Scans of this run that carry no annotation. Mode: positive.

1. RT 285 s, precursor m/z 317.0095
92.0255=7; 93.0312=4; 121.0283=4; 126.0356=4; 153.0166=100; 154.0282=3; 200.0445=4; 201.0528=4; 203.0333=9; 217.0483=25; 218.0533=4; 219.0302=3; 228.0418=12; 229.0471=16; 231.0269=4; 245.0444=21; 246.0511=7; 257.0514=3; 273.0384=6; 274.0468=10; 285.0411=6; 302.0410=13

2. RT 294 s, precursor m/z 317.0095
92.0255=7; 93.0332=4; 121.0283=4; 126.0310=3; 153.0166=100; 154.0205=4; 200.0474=3; 201.0557=4; 203.0333=12; 217.0483=30; 218.0563=5; 219.0302=3; 228.0418=17; 229.0471=19; 231.0269=4; 245.0444=27; 246.0511=10; 257.0416=4; 273.0384=8; 274.0468=11; 285.0376=6; 302.0410=15

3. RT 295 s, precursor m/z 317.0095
92.0255=6; 93.0332=3; 121.0261=3; 126.0310=3; 153.0166=100; 154.0231=3; 200.0474=3; 201.0557=4; 203.0333=10; 217.0483=27; 218.0563=5; 219.0272=2; 228.0418=15; 229.0471=19; 231.0269=3; 245.0444=25; 246.0511=10; 257.0416=5; 273.0384=9; 274.0468=12; 285.0411=6; 302.0410=17

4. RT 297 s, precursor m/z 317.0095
92.0255=5; 93.0352=3; 121.0306=4; 126.0264=3; 153.0166=100; 154.0231=3; 200.0502=3; 201.0557=4; 203.0333=9; 217.0483=24; 218.0563=4; 219.0302=3; 228.0387=14; 229.0471=17; 231.0300=4; 245.0444=21; 246.0511=8; 257.0481=4; 273.0384=7; 274.0502=13; 285.0411=5; 302.0445=16

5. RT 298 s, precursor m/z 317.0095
92.0255=6; 93.0332=6; 121.0306=5; 123.0467=3; 126.0310=4; 137.0220=3; 153.0192=100; 154.0231=5; 200.0474=5; 201.0528=5; 203.0392=11; 217.0483=20; 218.0563=6; 228.0449=15; 229.0502=13; 245.0444=21; 246.0511=9; 257.0481=5; 273.0384=8; 274.0468=13; 285.0480=7; 302.0374=17

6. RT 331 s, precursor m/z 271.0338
68.9969=4; 77.0380=3; 96.0190=7; 103.0542=12; 124.0132=50; 152.0085=47; 153.0141=3; 167.0340=100; 168.0350=4

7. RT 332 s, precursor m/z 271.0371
68.9969=3; 77.0380=3; 96.0190=7; 103.0542=13; 124.0155=43; 152.0085=39; 167.0340=100; 168.0377=4

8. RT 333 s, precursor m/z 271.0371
68.9969=2; 77.0380=2; 96.0190=5; 103.0542=11; 124.0132=37; 152.0085=37; 167.0340=100; 168.0377=4

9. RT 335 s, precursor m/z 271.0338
69.0003=3; 77.0398=3; 96.0190=5; 103.0542=11; 124.0155=34; 152.0085=34; 153.0192=2; 167.0340=100; 168.0350=4

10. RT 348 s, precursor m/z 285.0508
77.0380=3; 83.0112=9; 103.0522=14; 110.0354=15; 131.0483=2; 138.0297=61; 139.0363=2; 166.0253=58; 167.0287=3; 181.0483=100; 182.0518=7

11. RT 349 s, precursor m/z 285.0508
77.0380=3; 83.0112=8; 103.0522=12; 110.0354=13; 131.0483=2; 138.0297=57; 166.0253=56; 167.0287=2; 181.0483=100; 182.0518=7

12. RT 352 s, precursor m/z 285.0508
83.0130=5; 103.0542=9; 110.0354=8; 138.0297=46; 166.0253=46; 181.0483=100; 182.0518=5

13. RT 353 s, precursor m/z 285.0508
77.0398=3; 83.0130=4; 103.0542=9; 110.0375=7; 138.0297=44; 139.0363=2; 166.0253=43; 181.0483=100; 182.0518=4

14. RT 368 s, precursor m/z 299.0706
77.0362=2; 83.0112=2; 95.0471=7; 96.0551=5; 103.0522=4; 109.0631=3; 123.0422=4; 124.0519=35; 152.0463=100; 153.0495=6; 180.0421=22; 195.0637=49; 196.0680=4; 207.0648=3; 283.0961=3

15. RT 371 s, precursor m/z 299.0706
77.0380=2; 83.0112=2; 95.0471=7; 96.0551=5; 103.0522=5; 109.0631=4; 123.0422=4; 124.0497=33; 152.0463=100; 153.0495=6; 180.0421=25; 195.0637=54; 196.0680=5; 207.0648=4; 283.0961=3

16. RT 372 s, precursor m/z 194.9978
65.0361=10; 66.0465=6; 67.0529=15; 69.0343=9; 71.9546=10; 72.9368=10; 77.0362=40; 78.0488=15; 79.0534=12; 80.0590=6; 81.0322=32; 82.0428=23; 83.0149=22; 91.0546=5; 95.0491=100; 96.0611=16; 105.0348=5; 107.0427=7; 123.0444=29; 124.0519=49; 151.0363=9; 152.0488=23

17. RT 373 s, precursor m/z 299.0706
95.0471=5; 96.0551=3; 103.0522=3; 109.0631=2; 123.0444=2; 124.0519=30; 152.0463=100; 153.0495=5; 180.0421=23; 195.0637=53; 196.0680=4; 207.0648=3; 283.0961=2

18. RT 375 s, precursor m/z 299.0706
95.0471=4; 96.0551=2; 103.0522=2; 124.0497=28; 152.0463=100; 153.0495=3; 180.0421=21; 195.0637=52; 196.0680=3; 207.0648=2

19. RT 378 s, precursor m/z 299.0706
83.0130=2; 95.0471=4; 96.0591=2; 103.0563=3; 109.0674=2; 123.0444=2; 124.0519=25; 125.0589=2; 152.0463=100; 153.0495=4; 180.0393=19; 195.0637=54; 196.0680=3; 207.0706=2

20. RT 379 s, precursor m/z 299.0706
77.0416=3; 79.0516=2; 81.0727=4; 83.0130=4; 95.0491=5; 96.0591=4; 103.0542=3; 109.0631=4; 123.0490=2; 124.0497=27; 125.0589=3; 152.0463=100; 153.0546=6; 180.0421=17; 195.0637=59; 196.0623=3; 207.0706=2; 283.0927=2

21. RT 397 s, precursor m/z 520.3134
86.0946=15; 104.1058=28; 124.9995=13; 184.0726=100

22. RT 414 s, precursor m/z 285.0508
77.0380=17; 79.0552=5; 83.0130=5; 91.0546=11; 97.0281=3; 103.0542=67; 104.0578=3; 107.0532=3; 125.0589=4; 131.0506=12; 179.0359=2; 181.0483=100; 182.0545=5

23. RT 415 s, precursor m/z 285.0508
77.0380=15; 79.0552=4; 83.0130=3; 91.0546=7; 103.0522=56; 104.0578=2; 107.0448=2; 125.0589=3; 131.0483=11; 181.0483=100; 182.0545=4

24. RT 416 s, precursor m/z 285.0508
77.0380=13; 79.0534=6; 83.0112=3; 91.0546=6; 103.0542=55; 104.0557=3; 105.0704=2; 107.0490=3; 125.0589=3; 131.0506=13; 179.0359=2; 181.0483=100; 182.0545=5

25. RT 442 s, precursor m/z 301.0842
77.0362=3; 79.0552=4; 91.0526=100; 92.0608=3; 103.0542=3; 105.0704=18; 115.0557=14; 117.0703=7; 128.0650=3; 139.0798=3; 161.0618=4; 165.0723=7; 167.0736=4; 177.0538=3; 179.0852=3; 180.0942=3; 189.0526=3; 190.0611=17; 191.0722=12; 205.0880=7; 208.0906=3; 267.1038=14

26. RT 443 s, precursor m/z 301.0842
77.0380=2; 79.0534=3; 91.0526=100; 92.0589=3; 103.0542=3; 105.0704=21; 115.0557=13; 117.0703=7; 139.0750=2; 151.0816=3; 161.0618=3; 165.0697=6; 167.0683=4; 177.0538=3; 179.0852=3; 181.0510=3; 189.0582=3; 190.0611=18; 191.0666=9; 205.0910=5; 267.1038=12; 268.1012=3

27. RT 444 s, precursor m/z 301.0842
77.0380=3; 79.0552=3; 91.0526=100; 103.0542=3; 105.0704=19; 115.0557=12; 117.0748=6; 139.0750=4; 151.0765=3; 161.0567=3; 165.0697=7; 167.0710=4; 177.0538=3; 179.0852=4; 180.0942=3; 181.0510=3; 189.0582=3; 190.0611=17; 191.0722=10; 205.0880=6; 267.1004=12; 268.1046=3

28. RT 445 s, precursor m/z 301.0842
79.0552=3; 91.0546=100; 92.0569=3; 103.0584=5; 105.0704=21; 115.0557=14; 117.0725=9; 128.0650=3; 151.0740=4; 161.0618=4; 165.0697=10; 167.0683=5; 177.0593=4; 179.0879=5; 180.0942=5; 181.0510=5; 190.0611=20; 191.0722=10; 205.0880=7; 208.0847=5; 267.1038=13; 268.1012=4

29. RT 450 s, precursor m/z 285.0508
77.0380=4; 83.0112=12; 103.0542=15; 110.0354=21; 138.0297=92; 139.0315=3; 166.0253=76; 167.0287=3; 181.0483=100; 182.0518=5

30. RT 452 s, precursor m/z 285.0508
77.0380=4; 83.0112=12; 103.0522=16; 110.0354=21; 138.0297=89; 139.0363=3; 166.0253=76; 167.0287=3; 181.0483=100; 182.0518=6

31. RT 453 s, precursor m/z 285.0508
77.0380=4; 83.0112=11; 103.0522=15; 110.0354=19; 138.0297=85; 139.0363=3; 166.0253=73; 167.0287=2; 181.0483=100; 182.0518=6

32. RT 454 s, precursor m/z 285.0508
77.0380=2; 83.0112=8; 103.0542=12; 110.0354=14; 138.0297=75; 139.0363=2; 166.0253=66; 167.0313=2; 181.0483=100; 182.0518=5

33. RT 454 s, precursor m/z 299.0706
77.0362=2; 83.0112=2; 95.0471=8; 96.0551=5; 103.0542=4; 109.0631=4; 123.0422=3; 124.0519=37; 152.0463=100; 153.0495=6; 180.0421=19; 195.0637=33; 196.0680=2

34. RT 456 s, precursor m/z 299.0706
77.0380=2; 83.0112=3; 95.0491=8; 96.0551=5; 103.0522=4; 109.0631=4; 123.0422=4; 124.0519=36; 125.0544=2; 152.0463=100; 153.0495=6; 180.0421=20; 195.0637=37; 196.0680=3

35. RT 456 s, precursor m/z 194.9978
65.0394=4; 67.0546=9; 69.0343=4; 77.0380=32; 78.0452=6; 79.0552=5; 81.0322=18; 82.0428=5; 83.0112=10; 91.0546=2; 95.0471=100; 96.0551=13; 97.0321=2; 107.0469=2; 109.0631=3; 123.0444=29; 124.0519=39; 151.0363=3; 152.0488=10

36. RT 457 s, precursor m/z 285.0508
64.0302=2; 77.0362=8; 81.0340=4; 82.0391=4; 83.0149=13; 95.0550=3; 96.0190=3; 103.0542=19; 110.0354=16; 111.0443=3; 123.0467=3; 124.0497=3; 125.0567=4; 131.0506=3; 138.0297=74; 139.0315=3; 151.0363=3; 152.0438=2; 166.0253=66; 167.0260=6; 181.0483=100; 182.0573=10

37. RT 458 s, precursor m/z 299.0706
83.0112=2; 95.0471=7; 96.0551=4; 103.0522=4; 109.0631=4; 123.0422=3; 124.0519=34; 152.0463=100; 153.0495=6; 180.0421=21; 195.0637=39; 196.0680=3

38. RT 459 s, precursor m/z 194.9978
65.0410=5; 66.0465=4; 67.0529=9; 69.0343=6; 72.9385=4; 77.0398=28; 78.0470=10; 79.0516=4; 81.0359=20; 82.0428=11; 83.0130=12; 91.0546=2; 95.0471=100; 96.0551=16; 97.0321=3; 106.0416=2; 107.0532=3; 109.0289=3; 123.0444=30; 124.0497=45; 151.0413=6; 152.0463=15

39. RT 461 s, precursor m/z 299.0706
95.0510=4; 96.0551=2; 103.0542=3; 109.0631=2; 123.0444=2; 124.0497=29; 152.0463=100; 153.0495=4; 180.0421=18; 195.0637=38

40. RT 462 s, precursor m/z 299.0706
95.0491=4; 96.0591=2; 103.0542=3; 109.0631=2; 123.0467=2; 124.0519=27; 152.0463=100; 153.0521=4; 180.0421=18; 195.0637=38; 196.0709=3

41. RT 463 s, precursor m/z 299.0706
83.0149=2; 91.0526=3; 95.0510=5; 96.0571=4; 103.0542=5; 109.0631=3; 123.0422=2; 124.0519=27; 125.0567=2; 152.0463=100; 153.0495=5; 180.0421=16; 181.0483=2; 195.0637=40; 196.0651=2

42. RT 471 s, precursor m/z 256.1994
72.0414=14; 72.9402=14; 74.0646=21; 79.0552=28; 80.0590=14; 86.0681=15; 88.0765=100; 91.0546=29; 96.9616=19; 102.0927=38; 103.0958=13; 106.0669=13; 115.0601=14; 116.1115=19; 118.9373=13; 128.0650=14; 136.9334=18; 152.0665=18; 153.0723=13; 155.8568=17; 165.0697=28; 178.0926=18

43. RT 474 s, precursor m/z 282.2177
67.0546=35; 69.0717=85; 72.0830=11; 77.0380=49; 79.0516=100; 81.0690=88; 83.0876=63; 86.0605=23; 91.0526=59; 93.0707=76; 95.0870=56; 97.0644=46; 100.0747=9; 105.0704=17; 107.0850=48; 108.0888=9; 109.1016=15; 111.0809=11; 121.1049=9; 138.0321=17; 166.0227=14; 181.0565=20

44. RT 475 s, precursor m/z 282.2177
65.0394=8; 67.0546=32; 69.0700=78; 71.0859=9; 72.0796=17; 77.0380=45; 79.0552=94; 81.0690=72; 83.0857=73; 86.0605=17; 91.0546=53; 93.0707=100; 95.0830=48; 96.0932=10; 97.1006=37; 100.0768=16; 105.0704=10; 107.0871=36; 109.1016=12; 111.0831=13; 121.0981=10; 135.1150=7

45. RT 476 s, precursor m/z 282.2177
65.0394=6; 67.0563=26; 69.0700=72; 72.0813=13; 77.0380=48; 79.0516=100; 81.0690=72; 83.0839=85; 86.0605=17; 91.0546=49; 93.0687=90; 95.0850=55; 97.0644=38; 100.0788=14; 105.0704=12; 107.0850=39; 109.0995=15; 111.0788=13; 121.1003=17; 135.1174=7; 138.0297=6; 240.2668=6

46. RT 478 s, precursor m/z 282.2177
67.0563=29; 69.0683=79; 72.0796=13; 77.0380=42; 79.0516=92; 81.0690=92; 83.0839=93; 86.0605=18; 91.0546=60; 93.0707=100; 95.0870=64; 97.0644=42; 100.0706=13; 105.0725=13; 107.0829=31; 109.0973=16; 111.0788=18; 114.0920=12; 121.0981=19; 135.1174=13; 138.0297=15; 181.0483=11

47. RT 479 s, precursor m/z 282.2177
67.0546=35; 69.0683=85; 77.0398=34; 79.0571=100; 81.0690=89; 83.0839=75; 86.0643=31; 91.0546=67; 93.0707=81; 95.0850=58; 96.0872=18; 97.0664=38; 100.0727=23; 103.0542=16; 105.0704=24; 107.0892=48; 109.1016=31; 110.0354=16; 111.0831=17; 138.0345=33; 166.0253=45; 181.0538=29

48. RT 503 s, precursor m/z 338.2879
65.0394=12; 67.0546=45; 69.0717=51; 72.0448=16; 77.0398=20; 79.0552=73; 81.0690=70; 82.0669=12; 83.0857=100; 86.0605=32; 91.0526=28; 93.0727=72; 95.0850=70; 97.1047=51; 100.0768=28; 105.0704=18; 107.0871=30; 109.1016=24; 111.0852=20; 121.1026=29; 125.0956=19; 135.1150=24

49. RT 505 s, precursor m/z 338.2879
67.0546=24; 69.0700=67; 71.0859=11; 72.0796=16; 77.0416=28; 79.0534=79; 81.0709=67; 83.0839=100; 85.1027=11; 86.0605=19; 91.0546=34; 93.0687=81; 95.0830=65; 96.0912=14; 97.1047=52; 100.0747=33; 107.0850=43; 109.1059=18; 111.0788=30; 114.0942=14; 121.1003=26; 135.1126=17

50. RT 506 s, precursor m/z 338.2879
67.0546=35; 69.0700=74; 71.0877=14; 72.0830=12; 77.0398=18; 79.0552=100; 81.0690=99; 83.0857=93; 86.0984=15; 91.0584=34; 93.0727=88; 95.0850=60; 96.0892=14; 97.1027=54; 100.0747=28; 107.0871=52; 109.0995=20; 111.0852=29; 114.0898=14; 121.1026=42; 125.0956=12; 135.1245=15

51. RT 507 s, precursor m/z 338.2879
67.0563=38; 69.0700=78; 71.0859=18; 72.0796=22; 77.0398=30; 79.0552=75; 81.0690=72; 83.0876=100; 86.0605=25; 91.0546=33; 93.0727=86; 95.0830=66; 96.0851=15; 97.0644=62; 100.0788=26; 107.0871=53; 109.1059=25; 111.0766=21; 114.0942=30; 121.1026=37; 125.0933=24; 135.1198=35

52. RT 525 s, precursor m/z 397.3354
67.0563=20; 79.0534=36; 81.0690=62; 91.0546=52; 93.0687=57; 95.0850=92; 97.1047=15; 105.0704=78; 107.0850=44; 109.1016=67; 119.0846=85; 121.1026=25; 123.1194=15; 131.0881=16; 133.1010=56; 135.1174=32; 145.1011=20; 147.1168=100; 149.1313=26; 159.1151=20; 161.1346=55; 175.1532=29

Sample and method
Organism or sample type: Syzygium samarangense
Acquired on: Xevo G2-S QTof
Study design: Water decoctions of plant biowaste (fruit peels, bark, leaves) were profiled by untargeted LC-MS/MS to find dye compounds. The design compares chemical profiles between plant species.
Material: fruit peel water extract
Latitude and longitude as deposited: 32.88 N, 117.23 W
Extract: hot water (100 °C, 30 min)
Title: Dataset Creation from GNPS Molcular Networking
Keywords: Natural Dyes, Colorants
